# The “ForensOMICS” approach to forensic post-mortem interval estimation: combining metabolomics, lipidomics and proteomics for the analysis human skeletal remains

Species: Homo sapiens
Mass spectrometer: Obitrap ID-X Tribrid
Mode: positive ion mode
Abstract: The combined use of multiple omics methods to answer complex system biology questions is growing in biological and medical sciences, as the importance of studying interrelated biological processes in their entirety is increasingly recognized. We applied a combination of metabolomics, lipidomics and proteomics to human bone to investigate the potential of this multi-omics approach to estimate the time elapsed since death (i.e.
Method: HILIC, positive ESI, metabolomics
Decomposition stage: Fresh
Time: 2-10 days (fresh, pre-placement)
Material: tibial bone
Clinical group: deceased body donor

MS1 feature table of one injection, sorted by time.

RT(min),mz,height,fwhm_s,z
8.29,733.5166,1.2e5,18,-
8.29,623.9527,1.1e5,33,-
8.29,835.5846,1.1e5,6,1
8.29,169.0966,9.7e4,5,-
8.29,665.9195,9.5e4,6,2
8.29,513.3858,8.8e4,30,-
8.29,621.3915,8.7e4,26,2
8.29,552.6849,8.7e4,6,-
8.29,948.7170,8.4e4,11,-
8.29,858.0987,7.9e4,3,-
8.29,372.2351,7.5e4,5,-
8.29,577.7423,7.0e4,2,3
8.29,880.1128,6.7e4,6,-
8.29,753.9713,6.5e4,11,-
8.29,503.2220,6.5e4,6,-
8.29,548.7264,6.5e4,26,-
8.29,521.3344,6.4e4,3,-
8.29,592.7529,6.3e4,9,-
8.31,114.0909,3.6e5,5,1
8.31,146.9798,9.4e4,29,-
8.31,535.9006,8.6e4,7,2
8.31,992.7430,8.5e4,18,-
8.31,537.6753,8.0e4,7,-
8.31,327.2006,7.9e4,33,-
8.31,775.4830,6.4e4,22,2
8.32,286.1753,2.9e5,5,1
8.32,301.1974,1.4e5,5,-
8.33,141.0766,9.3e4,4,-
8.34,216.1336,2.3e5,5,1
8.35,242.1604,2.2e5,4,-
8.35,273.0643,1.7e5,5,-
8.35,238.1155,1.1e5,4,-
8.35,254.1128,6.4e4,5,-
8.36,388.2538,2.1e5,29,-
8.36,254.1603,1.7e5,3,-
8.36,792.0597,1.4e5,28,-
8.36,608.3837,1.3e5,29,-
8.36,406.2192,1.3e5,3,-
8.36,426.1979,1.2e5,15,1
8.36,202.1544,1.2e5,3,-
8.36,734.0182,1.2e5,17,-
8.36,665.4178,1.1e5,21,-
8.36,643.4046,1.1e5,28,-
8.36,756.0311,1.1e5,11,-
8.36,329.1446,1.0e5,6,-
8.36,448.1797,9.8e4,5,-
8.36,106.0858,9.2e4,3,-
8.36,368.2288,8.8e4,4,-
8.36,572.4307,7.6e4,15,-
8.36,766.4067,7.4e4,5,2
8.36,535.2497,7.3e4,4,-
8.36,860.6647,7.2e4,24,1
8.36,904.6906,7.0e4,33,-
8.36,392.1538,6.7e4,4,-
8.36,816.6384,6.7e4,27,-
8.36,477.3090,6.4e4,28,-
8.36,371.2276,6.4e4,7,-
8.36,449.2476,6.3e4,5,-
8.37,342.2126,8.3e4,5,-
8.38,301.1861,7.7e4,5,-
8.40,682.4958,1.0e5,28,-
8.41,216.1448,2.2e5,8,-
8.41,557.4117,1.2e5,30,-
8.41,329.2287,1.1e5,5,-
8.41,687.4306,9.1e4,21,-
8.41,799.5554,6.8e4,18,-
8.42,271.1757,2.9e5,5,1
8.42,293.1576,1.3e5,5,-
8.42,668.3354,6.8e4,5,-
8.43,463.1906,3.9e5,5,1
8.43,486.2663,1.1e5,5,1
8.43,696.4360,8.6e4,31,1
8.43,140.0677,1.3e5,4,-
8.44,747.5321,2.2e5,29,-
8.44,226.1543,1.5e5,4,-
8.44,726.5223,1.1e5,10,-
8.44,527.9032,1.0e5,25,-
8.44,497.2348,9.9e4,6,1
8.44,400.1823,9.7e4,5,-
8.44,652.4098,8.2e4,30,-
8.44,709.4440,8.0e4,7,-
8.44,836.0854,7.6e4,19,-
8.44,594.4438,6.6e4,30,-
8.45,354.2130,2.3e5,5,1
8.45,623.4510,1.6e5,29,-
8.45,711.5033,1.6e5,29,2
8.45,376.1954,1.5e5,5,-
8.45,372.2352,8.7e4,5,-
8.45,557.9134,8.6e4,26,-
8.45,563.0673,7.7e4,17,-
8.45,352.1952,6.6e4,5,-
8.45,523.3344,6.6e4,7,-
8.45,396.1874,6.2e4,5,-
8.48,681.4926,2.7e5,29,-
8.48,593.4406,2.7e5,29,-
8.48,770.0468,1.7e5,22,1
8.48,689.4901,1.5e5,28,-
8.48,200.1136,1.2e5,5,-
8.48,704.5091,1.1e5,29,-
8.48,616.4570,1.0e5,19,-
8.48,638.4699,9.3e4,26,-
8.48,398.2392,7.2e4,4,-
8.48,770.5480,7.1e4,38,2
8.48,372.2589,7.0e4,28,-
8.48,372.2235,6.5e4,7,-
8.49,659.9816,2.5e5,28,-
8.49,549.4146,2.0e5,30,2
8.49,370.1719,1.4e5,5,-
8.49,813.5711,1.1e5,26,-
8.49,125.9858,1.0e5,41,-
8.49,491.3734,8.8e4,5,-
8.49,337.1860,8.2e4,8,-
8.50,596.3029,8.8e4,5,1
8.52,196.1051,7.2e4,4,-
8.53,200.1388,3.7e5,4,1
8.53,659.4799,3.3e5,29,1
8.53,432.2796,2.5e5,43,1
8.53,476.3056,2.2e5,43,-
8.53,704.0076,2.1e5,30,-
8.53,520.3315,2.1e5,27,-
8.53,726.0207,1.8e5,29,-
8.53,512.2456,1.7e5,4,1
8.53,571.9292,1.6e5,20,-
8.53,344.2274,1.5e5,43,-
8.53,244.1649,1.4e5,5,-
8.53,283.1744,1.3e5,44,-
8.53,755.5291,1.3e5,3,-
8.53,535.3988,1.3e5,6,1
8.53,667.9790,1.2e5,30,-
8.53,413.2504,1.2e5,4,-
8.53,505.8903,9.9e4,5,-
8.53,328.2321,9.9e4,13,-
8.53,814.0727,9.2e4,25,2
8.53,384.2352,9.1e4,4,-
8.53,393.2097,8.1e4,5,-
8.53,427.2658,8.1e4,4,-
8.53,731.4569,7.0e4,21,1
8.53,284.2060,7.0e4,28,-
8.53,534.2273,6.8e4,5,-
8.53,555.3523,6.2e4,3,-
8.54,609.2977,1.5e5,5,1
8.54,748.5351,9.4e4,33,-
8.54,563.4021,7.7e4,7,-
8.54,412.2549,6.6e4,4,-
8.55,631.2795,1.1e5,5,1
8.57,345.1439,7.4e4,4,-
8.57,192.1377,7.3e4,34,-
8.58,538.2608,1.7e5,6,1
8.58,560.2422,9.5e4,5,1
8.59,313.1973,1.2e5,4,-
8.60,583.2819,1.1e5,5,1
8.60,285.1912,8.8e4,4,-
8.61,313.1860,1.7e5,5,-
8.61,441.2084,8.8e4,6,-
8.61,130.0858,7.0e4,5,-
8.63,342.2127,2.0e5,7,1
8.63,564.3574,1.4e5,29,-
8.63,173.4587,1.3e5,2,-
8.63,163.1187,9.0e4,5,-
8.63,416.2849,8.3e4,17,-
8.63,287.1818,8.1e4,11,-
8.63,240.1797,6.3e4,5,-
8.64,173.4632,1.3e5,6,-
8.64,163.1089,1.1e5,5,-
8.64,537.2650,1.1e5,5,-
8.64,364.1950,1.0e5,5,-
8.64,184.0938,8.9e4,4,-
8.64,273.0642,6.5e4,5,-
8.64,215.1383,6.4e4,6,-
8.64,103.0386,6.3e4,5,-
8.65,189.1227,1.8e5,5,-
8.65,271.1756,9.4e4,4,-
8.65,293.1576,6.9e4,4,-
8.65,138.0657,6.8e4,5,-
8.66,155.0923,6.3e4,5,-
8.69,117.1018,2.1e5,4,-
8.69,157.0967,9.0e4,6,-
8.70,385.1715,1.3e5,5,-
8.71,126.0545,2.8e5,63,1
8.71,100.0753,1.1e5,2,-
8.71,159.1124,9.7e4,5,-
8.71,172.1075,8.6e4,5,-
8.71,320.1709,8.2e4,3,-
8.72,115.0862,3.9e5,4,1
8.72,113.1069,1.6e5,5,-
8.72,328.1969,1.5e5,3,-
8.73,241.1540,2.0e5,7,1
8.73,350.1794,1.0e5,3,-
8.73,538.2609,9.4e4,5,1
8.73,383.2286,7.6e4,6,-
8.75,188.1388,8.3e4,5,-
8.76,384.2351,9.4e4,4,-
8.76,356.2287,9.0e4,6,1
8.77,425.2505,1.2e5,5,1
8.78,138.0545,1.1e5,4,-
8.79,257.1602,2.6e5,4,1
8.79,447.2324,1.7e5,5,1
8.79,339.2022,1.7e5,7,1
8.79,400.1824,1.5e5,4,1
8.79,422.1644,8.8e4,5,1
